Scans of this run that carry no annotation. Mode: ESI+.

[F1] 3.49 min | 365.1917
strong (>30%): 365.1931 363.2140
medium (5-30%): 184.0741 104.1056 363.1832 125.0550 251.1288 180.0777 167.0699 349.1911 181.0491 299.1749 355.9602 345.1917 187.0657 195.0551 211.1175 275.1672 347.1916 129.0821 99.0439 224.0875 269.1141 95.0479 354.6700 169.0726 301.1710 101.0617

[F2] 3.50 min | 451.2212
strong (>30%): 451.2237 239.1240 217.1149 435.2419 237.1100 315.1236 238.1105 249.1431 147.0508 184.0681 226.1492 239.0943 431.2181 308.1418 219.1249 351.1794 278.1449 377.1157 393.2291 228.1331 313.1223 279.0540 338.1695 153.0885 449.2240
medium (5-30%): 279.1738 405.2136 414.2106

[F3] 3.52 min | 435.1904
strong (>30%): 435.1927 417.1780 233.0809
medium (5-30%): 121.0370 133.0997 357.1086 418.1763 248.0919 231.1279 154.1327 167.0667 231.1074 235.1243 139.0792 159.1171 359.1474 173.0856 226.0866 213.1148 217.1075 195.0788 248.1226 253.1820 433.2514 107.0499 137.0598 262.1460 334.1462

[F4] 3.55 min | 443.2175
strong (>30%): 329.1152 441.2570 233.0833
medium (5-30%): 330.1189 234.1128 247.1324 391.2131 261.1008 365.1505 162.0260 113.0896 89.0550 167.0488 427.1937 289.1001 357.1200 441.7155 217.1164 247.0871 266.1076 391.1749 394.2729 222.1514 236.0792 316.1465 174.9335 205.0809 381.2228

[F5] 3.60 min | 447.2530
strong (>30%): 447.2582 331.1303 445.2354
medium (5-30%): 333.1361 228.1229 317.1127 427.2218 228.1024 308.1387 250.1122 405.2138 116.0224 210.0979 332.1345 432.2559 348.1746 433.1271 182.1308 143.0504 245.1327 177.0019 177.0310 306.1284 162.0200 288.1122 102.0533 237.1574 288.0831

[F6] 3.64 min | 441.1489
strong (>30%): 441.1508
medium (5-30%): 439.2589 439.2212 439.2950 433.1881 184.0732 389.1714 362.0849 409.1028 133.0993 155.1054 182.0174 209.0953 127.1120 156.0618 199.1379 421.3209 150.0969 172.0972 239.0806 394.1175 119.0424 166.1203 421.2639 242.1169 165.0543 178.0069 213.1113

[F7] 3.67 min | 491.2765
strong (>30%): 491.2820
medium (5-30%): 249.1090 489.2426 426.0929 449.2365 247.1312 267.1531 164.1220
weak (<5%): 192.0775 117.0692 164.1041 243.0974 444.1959 245.0357 251.1220 313.2314 97.0287 163.1005 249.1867 263.1318 333.1635 137.0992 181.0115 375.2191 403.2435 276.2036 323.2065 476.2586

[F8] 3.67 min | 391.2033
strong (>30%): 391.2082 389.2531
medium (5-30%): 349.0925 333.1694 220.1371 318.1817 254.1245 191.1350 156.0943 307.1497 309.1703 374.1757 179.0555 189.1127 274.0993 277.2007 353.1712 195.1035 203.0948 245.1364 246.1217 247.1131 257.2036 261.0955 335.1548 355.2150 370.0984 99.0438

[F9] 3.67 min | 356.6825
strong (>30%): 184.0731 179.0471 135.1159 162.0243 258.1082 248.1360 130.0500 142.0207 165.0954 237.2337 98.9864 147.1208 151.1431 341.3151 103.0534 200.0779 202.0885 300.1245 354.1487
medium (5-30%): 103.0372 149.1300 202.0659 309.1388 160.0779 180.0509 287.1322 115.0696 183.1020

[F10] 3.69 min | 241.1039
strong (>30%): 241.1039 229.1120
medium (5-30%): 185.0883 133.0997 201.0964 109.0995 99.0430 161.0497 160.0530 113.0536 167.1105 179.1091 187.0796 121.1006 191.1433 82.0730 97.1054 163.1517 170.1023 173.1326 225.1175 183.1104 136.1172 155.1084 222.1513 223.1616 171.0152 209.1545

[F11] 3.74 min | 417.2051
strong (>30%): 417.2099 179.0493 415.1654 151.0772 387.1517 400.2224 400.1830 403.2319 142.9360 95.0868 211.1077 239.1745 250.1089 330.1098 401.1641 399.1541 285.1416 415.2343
medium (5-30%): 145.1037 263.1690 317.2076 114.0509 155.0636 157.0838 165.0982 181.1135 281.0838 353.1865

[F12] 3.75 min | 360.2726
strong (>30%): 360.2747
medium (5-30%): 179.0449 283.1919 276.1339
weak (<5%): 125.0971 165.0135 155.1055 237.1661 328.0974 105.0318 181.0301 344.1389 251.1962 279.1935 127.1031 163.1470 287.1388 327.2106 95.0853 145.1058 199.1661 256.2311 96.0874 255.1412 329.1190 345.2037 85.0275 85.0620

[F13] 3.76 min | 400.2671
strong (>30%): 400.2690 349.2005 145.0482 383.2036 383.1490 363.1734 125.0949 209.0522 233.0895 249.1708 132.0973 165.0928 236.1765 144.1039 315.0808 385.1591 233.1533 291.0938 329.0922 107.0859 239.1268 293.1906 341.1861 123.0431 207.0644 221.0776 244.0670 266.1329

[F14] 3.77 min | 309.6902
strong (>30%): 221.1724 99.0811 162.0217 116.0173 85.0289 211.1684 283.1895 144.0115
medium (5-30%): 164.0177 179.0470 163.1456 162.1104 293.1795 99.0420 309.6935 171.1208 181.1592 258.1800 163.0263 134.1034 272.1813 275.1961 169.1210 121.0999 221.2470 257.1913 123.0854 127.1076

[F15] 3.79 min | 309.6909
strong (>30%): 221.1736 162.0210 193.1580 116.0184 275.2042 293.2110
medium (5-30%): 99.0811 211.1703 309.6944 293.1867 85.0288 283.1911 294.2128 262.2188 155.1096 258.1832 147.1188 284.1907 145.0584 144.0091 279.2312 171.0753 189.1327 220.7824 271.0883 125.0842 301.2252 95.0656

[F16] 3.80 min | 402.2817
strong (>30%): 402.2842
medium (5-30%): 367.2217 85.0290 385.2336 223.1691 159.0753 195.1775 145.0505
weak (<5%): 400.2708 99.0807 400.2334 388.2090 115.0819 275.1595 383.2322 199.1696 341.2464 149.0964 173.0790 181.1005 301.1077 387.3014 113.0685 153.0962 213.1239 180.1770 191.1439 261.1252

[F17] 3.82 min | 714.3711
strong (>30%): 184.0737 714.3741
medium (5-30%): 185.0757 712.3647 355.1133 104.1091 351.2212
weak (<5%): 161.0625 125.0597 389.2020 696.3739 316.1006 193.0869 295.1109 309.1185 655.3210 184.0279 251.1244 331.1100 246.1598 327.1107 368.6601 389.2357 408.1702 149.0963 184.1116 265.0821 646.3509

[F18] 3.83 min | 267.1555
strong (>30%): 267.1594 213.0191
medium (5-30%): 233.0810 123.0435 167.0984 251.0802 209.1190 140.1523 111.0846 124.0373 237.1515 251.1623 133.0906 248.1255 251.1307 161.0877 245.0986 207.0965 247.0855 97.0583 125.0908 184.0765 200.1375 240.0924 258.1057 250.1533 107.0850 187.0987

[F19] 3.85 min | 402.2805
strong (>30%): 402.2844 163.1496
medium (5-30%): 245.1411 367.2168 165.1630 213.1142 385.2286 145.0493 227.1274 218.1121 200.0499 176.1089 113.0979 341.2050 95.0869 81.0604 159.0750 337.0463 125.1018 183.0510 184.0700 185.1152 285.1214 371.1510 144.1018 145.1039 148.0741 199.1439

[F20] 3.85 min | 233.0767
strong (>30%): 217.1044 111.0446 149.1180 158.0637 101.0598 144.0333 197.1545 226.0984 137.0877 93.0702 169.1218 192.0890 187.1284 215.0261 215.0465 180.0457 151.1114
medium (5-30%): 231.0511

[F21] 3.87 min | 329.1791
strong (>30%): 104.1076 184.0744 279.2310 329.1763 311.1885 258.1089 163.1540 171.1270 269.1703 93.0702 95.0848 262.0878 327.2125 109.0973 209.0870 213.0536 284.0396 240.1074 131.0855 99.0772 235.1680 255.1256 133.0973 123.0322 163.1108 230.7666 262.2264 290.1335

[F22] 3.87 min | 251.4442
strong (>30%): 104.1074 158.0437 95.0479 131.0855 112.9914 235.1374 76.0431 162.9506 165.1288 193.0756 240.0913 184.0344 192.9591 228.9810 95.0887 154.9446 247.7273 151.0037 161.1359 204.1037 235.1008 173.9889 225.0635 226.0086

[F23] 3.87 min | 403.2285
strong (>30%): 403.2275 243.1236 387.2024 217.1090 217.1438 85.0309 194.0869 385.2283 227.1235 245.1437 261.1362
medium (5-30%): 386.2023 146.0961 336.8232 99.0836 123.0799 145.0449 321.2299 201.1611 248.1098 367.3110 144.1033 185.0978 268.1089 294.2046 349.2007 143.0710 254.0929

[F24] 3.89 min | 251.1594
strong (>30%): 251.1602
medium (5-30%): 121.1004 238.1796 205.1178 117.1016 184.0762 93.0625 169.1227 123.0830 228.9883 99.0657 244.1202 95.0848 99.0479 228.1031 113.0577 207.0991 233.1415 147.0846 233.1750 157.0975 193.1282 109.1036 230.1077 217.1279 104.1054 137.0527 171.1088

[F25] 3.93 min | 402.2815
strong (>30%): 402.2827
medium (5-30%): 155.1081 385.2580 112.0725 387.2124 163.2048 175.1060 261.1373 367.2458 241.1421 124.1191 187.1310 195.0674 281.2204 383.2509 268.1348 124.0903 133.0880 191.1433 218.1472 99.0419 226.1821 383.2058 129.1069 211.0698 197.0807 243.1223 307.1776

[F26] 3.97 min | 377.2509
strong (>30%): 217.1435 360.2384 359.2445 125.0950 189.1474 364.1079 293.2214 335.1037 342.1581 267.1346 110.1042 178.0709 277.1410 109.0598 367.6887
medium (5-30%): 186.1326 84.0822 149.0960 201.1243 267.0988 267.1921 286.2218 167.0999 228.1270 375.2198 97.0974 173.1152 227.0725

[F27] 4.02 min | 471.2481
strong (>30%): 471.2530 261.1127 357.1497 293.2136
medium (5-30%): 275.1996 469.2407 195.1319 187.1125 233.0682 468.2799 203.0414 239.1492 454.2325 205.0954 359.1467 199.0768 261.1477 328.2212 451.3314 453.2506 97.0270 97.1035 162.0204 163.1141 168.0878 179.1413 243.1757 437.3029

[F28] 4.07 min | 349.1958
strong (>30%): 349.1996
medium (5-30%): 214.0882 347.2560 145.1062 171.1012 122.1086 123.0390 328.1378 81.0676 235.1133 297.1920 331.1678 333.2222 129.0710 227.2169 311.2262 121.1000 178.0473 217.1164 156.0772 149.1035 198.1393 233.0657 307.2339 149.1424 157.0989 109.0683 139.0370

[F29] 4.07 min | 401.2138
strong (>30%): 227.1269 353.2317 94.0739 125.0956 307.1642 331.1787 165.0573 213.1202 373.1510 230.1502 236.0777 121.1030 284.1306 327.2546 163.0398 258.1439 277.0752 399.1755 95.0752 189.1253 195.0621 329.1595 107.0870 133.0653 196.0731 214.1074 373.2087 149.0987

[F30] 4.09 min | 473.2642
strong (>30%): 359.1635 473.2675
medium (5-30%): 261.1100 471.2508 360.1653 256.1494 471.1622 162.0213 179.0466 470.3069 457.2590 361.1653 263.2115 361.1358 213.1209 471.3122 240.1080 198.1541 295.1453 174.0997 247.0356 251.1735 359.0724 227.1842 221.0969 229.0309 455.2585 157.0467

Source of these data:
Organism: Homo sapiens
Instrument: maXis
Study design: Healthy volunteers wore silver-threaded (X-Static) and non-silver T-shirts in alternating phases over about 11 weeks. Skin swabs from armpits, chest and back, plus shirt swabs, were profiled by LC-MS/MS to see how silver clothing changes skin chemistry and microbiome.
Preparation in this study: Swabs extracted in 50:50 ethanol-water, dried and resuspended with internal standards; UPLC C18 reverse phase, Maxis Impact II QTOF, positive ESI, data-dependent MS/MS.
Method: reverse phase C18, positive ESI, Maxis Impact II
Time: Week 4
Material: skin swab, armpit
Clinical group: healthy
Data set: Lululemon clothes study
